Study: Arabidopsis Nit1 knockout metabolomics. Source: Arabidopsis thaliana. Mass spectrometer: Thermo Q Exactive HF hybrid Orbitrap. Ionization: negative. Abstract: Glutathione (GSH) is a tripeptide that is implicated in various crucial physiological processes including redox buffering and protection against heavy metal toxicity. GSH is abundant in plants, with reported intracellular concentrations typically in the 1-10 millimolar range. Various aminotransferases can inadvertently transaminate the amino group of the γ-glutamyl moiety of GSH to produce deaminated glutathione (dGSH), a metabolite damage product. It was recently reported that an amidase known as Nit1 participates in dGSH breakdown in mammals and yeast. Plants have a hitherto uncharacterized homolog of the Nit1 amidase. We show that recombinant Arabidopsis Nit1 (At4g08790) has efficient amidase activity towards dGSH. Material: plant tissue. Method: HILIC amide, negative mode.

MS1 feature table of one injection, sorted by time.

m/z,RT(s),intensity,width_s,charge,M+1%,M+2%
108.5152,330,9.1e5,3,-,-,-
108.5176,330,4.5e5,4,-,-,-
319.0939,330,3.7e5,3,-,-,-
502.0150,330,3.5e5,2,-,-,-
869.1322,330,3.0e5,2,-,-,-
514.0189,331,1.4e6,2,1,20,16
438.0538,331,3.0e5,3,-,-,-
99.0075,332,2.3e6,4,-,-,-
645.2576,332,3.3e5,4,-,-,-
114.0297,333,1.7e6,4,1,4,-
111.0075,333,1.4e6,2,-,-,-
97.0031,333,1.1e6,4,-,-,-
250.0720,333,4.6e5,4,1,17,-
158.0330,333,2.8e5,3,-,-,-
319.0670,334,1.4e6,4,1,14,-
405.1766,334,4.0e5,3,-,-,-
132.8667,335,6.0e5,5,-,-,-
101.0232,335,5.0e5,3,-,-,-
387.1298,335,2.5e5,4,-,-,-
211.0244,335,2.4e6,4,1,10,-
440.0239,335,3.8e5,7,-,-,-
292.0312,335,3.3e5,13,-,-,-
338.0885,335,3.0e5,4,-,-,-
241.0353,336,4.0e5,5,-,-,-
315.1086,336,3.4e5,4,1,20,-
229.1192,336,2.5e5,3,-,-,-
85.0282,336,6.3e5,5,-,-,-
100.9324,336,4.9e5,3,-,-,-
111.0076,336,1.6e6,6,1,7,-
72.9918,336,4.2e5,11,-,-,-
356.0837,336,4.0e5,5,1,11,-
275.1515,337,1.2e6,4,1,13,-
326.1090,337,2.7e5,4,-,-,-
192.0330,338,5.2e5,7,1,20,-
174.0117,338,3.9e5,14,1,22,-
299.0902,338,2.5e5,4,-,-,-
99.0075,338,3.0e6,11,1,6,-
129.0182,338,2.9e6,14,-,-,-
175.0240,338,1.1e6,7,1,7,-
489.1518,338,9.2e5,2,1,27,-
